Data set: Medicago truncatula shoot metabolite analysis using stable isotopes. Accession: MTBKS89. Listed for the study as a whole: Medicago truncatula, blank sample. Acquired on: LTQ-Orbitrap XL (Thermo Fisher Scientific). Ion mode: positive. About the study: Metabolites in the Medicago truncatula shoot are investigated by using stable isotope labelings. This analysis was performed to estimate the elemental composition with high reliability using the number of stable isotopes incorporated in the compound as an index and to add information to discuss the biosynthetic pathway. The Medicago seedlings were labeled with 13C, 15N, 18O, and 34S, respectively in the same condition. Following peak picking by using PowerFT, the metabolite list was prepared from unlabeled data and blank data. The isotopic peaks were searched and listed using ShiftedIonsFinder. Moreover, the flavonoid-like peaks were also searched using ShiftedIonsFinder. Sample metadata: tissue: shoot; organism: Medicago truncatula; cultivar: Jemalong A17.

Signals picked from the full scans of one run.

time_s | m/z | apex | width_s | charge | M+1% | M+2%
1207 | 191.143 | 1.8e5 | 13 | 1 | 15 | 29
1207 | 437.181 | 1.2e5 | 9 | - | - | -
1207 | 665.282 | 1.0e5 | 8 | - | - | -
1207 | 529.160 | 1.0e5 | 6 | - | - | -
1207 | 369.152 | 9.6e4 | 11 | - | - | -
1209 | 186.956 | 4.6e5 | 9 | - | - | -
1209 | 406.207 | 3.9e5 | 9 | 1 | 18 | -
1209 | 158.961 | 3.3e5 | 9 | - | - | -
1209 | 209.117 | 2.7e5 | 9 | - | - | -
1209 | 411.162 | 2.3e5 | 9 | 1 | 18 | -
1209 | 216.562 | 2.2e5 | 11 | - | - | -
1209 | 434.166 | 1.7e5 | 9 | - | - | -
1209 | 473.202 | 1.3e5 | 15 | 1 | 24 | -
1211 | 370.171 | 6.5e5 | 11 | 1 | 17 | -
1211 | 375.126 | 5.5e5 | 11 | 1 | 16 | -
1211 | 353.144 | 2.7e5 | 11 | 1 | 16 | -
1211 | 491.177 | 2.5e5 | 8 | 1 | 22 | -
1211 | 177.112 | 2.4e5 | 11 | - | - | -
1211 | 381.175 | 1.1e5 | 8 | - | - | -
1213 | 456.213 | 5.3e5 | 9 | 1 | 26 | -
1213 | 348.147 | 4.1e5 | 9 | 1 | 15 | -
1213 | 574.203 | 1.8e5 | 11 | 1 | 30 | -
1213 | 593.150 | 1.6e5 | 17 | 1 | 29 | -
1213 | 361.139 | 1.2e5 | 9 | - | - | -
1215 | 125.986 | 2.3e5 | 157 | - | - | -
1217 | 395.191 | 4.8e5 | 11 | 1 | 20 | -
1217 | 387.201 | 4.7e5 | 9 | 1 | 19 | -
1217 | 409.183 | 1.7e5 | 9 | - | - | -
1217 | 417.173 | 1.6e5 | 11 | 1 | 18 | -
1217 | 452.155 | 1.3e5 | 9 | - | - | -
1217 | 131.129 | 1.2e5 | 9 | - | - | -
1217 | 249.060 | 1.1e5 | 11 | - | - | -
1217 | 273.076 | 1.1e5 | 9 | - | - | -
1220 | 326.181 | 1.8e5 | 11 | - | - | -
1220 | 331.136 | 1.4e5 | 11 | - | - | -
1220 | 332.871 | 1.3e5 | 9 | 3 | 52 | -
1222 | 390.139 | 4.5e5 | 9 | 1 | 19 | -
1222 | 333.166 | 3.2e5 | 9 | - | - | -
1222 | 279.170 | 2.6e5 | 9 | - | - | -
1222 | 452.213 | 2.0e5 | 9 | - | - | -
1222 | 309.191 | 1.9e5 | 15 | 1 | 11 | -
1222 | 395.095 | 1.8e5 | 9 | - | - | -
1222 | 457.168 | 1.4e5 | 9 | - | - | -
1222 | 151.112 | 1.4e5 | 9 | - | - | -
1222 | 147.138 | 1.3e5 | 15 | - | - | -
1222 | 331.172 | 9.9e4 | 15 | - | - | -
1222 | 759.283 | 9.7e4 | 8 | - | - | -
1224 | 238.071 | 5.2e5 | 10 | 1 | 13 | -
1224 | 239.128 | 1.3e5 | 10 | - | - | -
1224 | 418.207 | 1.1e5 | 10 | - | - | -
1224 | 482.164 | 9.6e4 | 10 | 1 | 26 | -
1226 | 443.298 | 4.1e5 | 8 | 1 | 19 | -
1226 | 398.202 | 1.6e5 | 10 | 1 | 17 | -
1226 | 363.165 | 1.4e5 | 10 | 1 | 14 | -
1228 | 359.170 | 5.4e5 | 8 | 1 | 16 | -
1228 | 695.256 | 2.3e5 | 10 | 1 | 35 | -
1230 | 221.568 | 3.3e5 | 10 | - | - | -
1230 | 408.213 | 2.1e5 | 10 | 1 | 20 | -
1230 | 230.573 | 1.9e5 | 10 | - | - | -
1230 | 725.303 | 1.6e5 | 8 | - | - | -
1230 | 476.307 | 1.6e5 | 9 | 1 | 21 | -
1230 | 439.217 | 1.2e5 | 11 | - | - | -
1230 | 339.201 | 1.0e5 | 9 | - | - | -
1230 | 463.124 | 9.8e4 | 8 | - | - | -
1232 | 530.213 | 6.3e5 | 7 | 1 | 30 | -
1232 | 532.193 | 2.0e5 | 9 | 1 | 25 | -
1234 | 218.062 | 5.4e5 | 9 | 2 | 19 | -
1234 | 305.087 | 2.4e5 | 9 | 1 | 13 | -
1234 | 427.194 | 1.8e5 | 7 | 1 | 16 | -
1234 | 521.177 | 1.3e5 | 11 | 1 | 24 | -
1234 | 481.123 | 1.1e5 | 9 | - | - | -
1234 | 422.238 | 1.1e5 | 7 | - | - | -
1234 | 352.160 | 1.0e5 | 9 | - | - | -
1234 | 517.228 | 1.0e5 | 9 | - | - | -
1234 | 351.155 | 9.7e4 | 13 | - | - | -
1235 | 387.129 | 2.1e5 | 9 | 1 | 17 | -
1235 | 492.244 | 1.7e5 | 9 | - | - | -
1235 | 397.170 | 1.5e5 | 9 | - | - | -
1235 | 341.108 | 1.3e5 | 9 | - | - | -
1235 | 472.202 | 1.3e5 | 7 | - | - | -
1235 | 612.250 | 1.3e5 | 9 | 1 | 22 | -
1235 | 410.202 | 1.2e5 | 26 | - | - | -
1237 | 389.217 | 4.6e5 | 7 | 1 | 21 | -
1237 | 201.557 | 3.3e5 | 14 | 2 | 20 | -
1237 | 422.166 | 1.5e5 | 9 | - | - | -
1237 | 231.050 | 1.3e5 | 21 | - | - | -
1237 | 411.199 | 9.4e4 | 7 | - | - | -
1239 | 307.175 | 4.9e5 | 8 | 1 | 14 | -
1239 | 329.157 | 4.5e5 | 8 | 1 | 14 | -
1239 | 352.233 | 3.2e5 | 8 | 1 | 14 | -
1239 | 145.122 | 2.4e5 | 10 | - | - | -
1239 | 324.202 | 1.9e5 | 8 | 1 | 15 | -
1239 | 305.123 | 1.1e5 | 14 | - | - | -
1239 | 315.086 | 1.1e5 | 8 | - | - | -
1241 | 658.234 | 1.9e5 | 10 | - | - | -
1241 | 623.197 | 1.7e5 | 10 | - | - | -
1241 | 323.087 | 1.1e5 | 10 | - | - | -
1243 | 345.116 | 5.9e5 | 16 | 1 | 14 | -
1243 | 380.182 | 3.8e5 | 10 | - | - | -
1243 | 349.139 | 3.4e5 | 10 | 1 | 18 | -
1243 | 385.137 | 3.4e5 | 10 | 1 | 19 | -
1243 | 442.228 | 1.9e5 | 8 | - | - | -
1243 | 447.183 | 1.4e5 | 8 | - | - | -
1243 | 242.066 | 1.2e5 | 10 | - | - | -
1243 | 190.049 | 1.1e5 | 16 | 2 | 17 | -
1243 | 408.213 | 9.7e4 | 10 | - | - | -
1245 | 483.197 | 2.3e5 | 8 | 1 | 23 | -
1245 | 221.568 | 1.4e5 | 10 | - | - | -
1245 | 206.066 | 1.2e5 | 8 | - | - | -
1245 | 262.128 | 1.2e5 | 10 | - | - | -
1247 | 387.201 | 4.9e5 | 10 | 1 | 21 | -
1247 | 699.287 | 2.3e5 | 10 | 1 | 40 | -
1247 | 698.303 | 2.3e5 | 10 | 1 | 41 | -
1247 | 225.148 | 2.3e5 | 18 | 1 | 14 | -
1247 | 409.183 | 1.6e5 | 8 | - | - | -
1249 | 380.629 | 5.9e5 | 10 | 2 | 39 | -
1249 | 703.258 | 5.2e5 | 8 | 1 | 32 | -
1249 | 369.121 | 1.8e5 | 10 | 2 | 34 | -
1249 | 360.115 | 1.0e5 | 8 | - | - | -
1251 | 393.176 | 2.7e5 | 10 | - | - | -
1251 | 629.242 | 1.6e5 | 8 | - | - | -
1251 | 471.143 | 1.5e5 | 8 | - | - | -
1251 | 469.182 | 1.5e5 | 8 | - | - | -
1251 | 352.160 | 1.1e5 | 13 | - | - | -
1251 | 536.200 | 9.9e4 | 8 | - | - | -
1251 | 297.099 | 9.4e4 | 8 | - | - | -
1253 | 624.286 | 4.2e5 | 10 | 1 | 26 | -
1253 | 658.234 | 2.9e5 | 8 | 1 | 28 | -
1253 | 623.197 | 2.3e5 | 8 | 1 | 29 | -
1253 | 425.202 | 2.2e5 | 8 | 1 | 22 | -
1253 | 360.129 | 1.6e5 | 10 | - | - | -
1253 | 698.286 | 1.5e5 | 17 | - | - | -
1253 | 663.190 | 1.2e5 | 8 | 1 | 31 | -
1253 | 324.202 | 1.1e5 | 11 | - | - | -
1253 | 323.107 | 1.0e5 | 10 | - | - | -
1255 | 475.145 | 5.0e5 | 9 | 1 | 22 | -
1255 | 307.175 | 3.6e5 | 11 | - | - | -
1255 | 493.134 | 3.5e5 | 9 | - | - | -
1255 | 329.157 | 3.3e5 | 11 | - | - | -
1255 | 462.161 | 2.8e5 | 9 | 1 | 18 | -
1255 | 352.233 | 2.5e5 | 11 | - | - | -
1255 | 467.116 | 2.4e5 | 9 | - | - | -
1255 | 218.102 | 2.4e5 | 11 | - | - | -
1255 | 570.318 | 2.2e5 | 9 | - | - | -
1255 | 145.122 | 1.9e5 | 11 | - | - | -
1255 | 492.171 | 1.9e5 | 9 | - | - | -
1255 | 497.127 | 1.4e5 | 9 | - | - | -
1255 | 427.123 | 1.1e5 | 9 | - | - | -
1258 | 270.095 | 3.1e5 | 11 | - | - | -
1258 | 508.239 | 2.9e5 | 11 | 1 | 27 | -
1258 | 697.272 | 2.0e5 | 11 | - | - | -
1258 | 175.148 | 1.3e5 | 11 | - | - | -
1258 | 351.119 | 1.3e5 | 9 | - | - | -
1258 | 271.024 | 1.3e5 | 11 | - | - | -
1258 | 513.194 | 1.2e5 | 9 | - | - | -
1258 | 467.203 | 1.1e5 | 13 | 1 | 30 | -
1260 | 279.170 | 3.3e5 | 11 | 1 | 16 | -
1260 | 408.187 | 2.9e5 | 9 | - | - | -
1260 | 378.140 | 2.1e5 | 9 | - | - | -
1260 | 413.142 | 1.7e5 | 9 | - | - | -
1260 | 553.203 | 1.6e5 | 9 | - | - | -
1260 | 326.181 | 1.4e5 | 9 | - | - | -
1260 | 383.095 | 1.2e5 | 9 | - | - | -
1260 | 174.040 | 1.2e5 | 11 | - | - | -
1260 | 309.154 | 9.8e4 | 9 | - | - | -
1260 | 265.083 | 9.6e4 | 11 | - | - | -
1262 | 490.229 | 6.5e5 | 8 | 1 | 22 | -
1262 | 495.184 | 5.0e5 | 8 | 1 | 23 | -
1262 | 207.138 | 3.4e5 | 8 | 1 | 14 | -
1262 | 256.078 | 3.0e5 | 8 | - | - | -
1262 | 455.191 | 2.7e5 | 8 | 1 | 25 | -
1262 | 425.178 | 1.7e5 | 8 | - | - | -
1262 | 520.333 | 1.2e5 | 8 | - | - | -
1262 | 420.223 | 1.1e5 | 8 | - | - | -
1262 | 303.134 | 1.0e5 | 10 | - | - | -
1264 | 407.181 | 1.6e5 | 8 | - | - | -
1264 | 437.202 | 1.5e5 | 9 | 1 | 17 | -
1264 | 223.133 | 1.5e5 | 10 | - | - | -
1266 | 393.176 | 5.0e5 | 9 | - | - | -
1266 | 713.303 | 3.3e5 | 9 | 1 | 39 | -
1266 | 387.201 | 3.2e5 | 11 | 1 | 19 | -
1266 | 459.184 | 3.1e5 | 11 | 1 | 19 | -
1266 | 407.168 | 2.1e5 | 7 | 1 | 25 | -
1266 | 415.158 | 1.9e5 | 7 | - | - | -
1266 | 413.221 | 1.7e5 | 9 | - | - | -
1266 | 426.140 | 1.3e5 | 7 | - | - | -
1266 | 425.189 | 1.2e5 | 9 | - | - | -
1266 | 333.264 | 1.1e5 | 9 | - | - | -
1268 | 679.281 | 3.5e5 | 9 | 1 | 37 | -
1268 | 375.165 | 2.9e5 | 9 | 1 | 16 | -
1268 | 696.308 | 1.6e5 | 7 | 1 | 32 | -
1269 | 384.187 | 4.4e5 | 9 | - | - | -
1269 | 389.142 | 4.2e5 | 9 | 1 | 18 | -
1269 | 806.363 | 3.9e5 | 7 | 1 | 39 | -
1269 | 871.362 | 1.8e5 | 7 | 1 | 32 | -
1269 | 351.155 | 1.5e5 | 9 | - | - | -
1269 | 293.087 | 1.2e5 | 9 | - | - | -
1269 | 311.097 | 1.2e5 | 9 | - | - | -
1271 | 107.384 | 3.5e5 | 7 | - | - | -
1271 | 151.112 | 3.3e5 | 9 | 1 | 13 | -
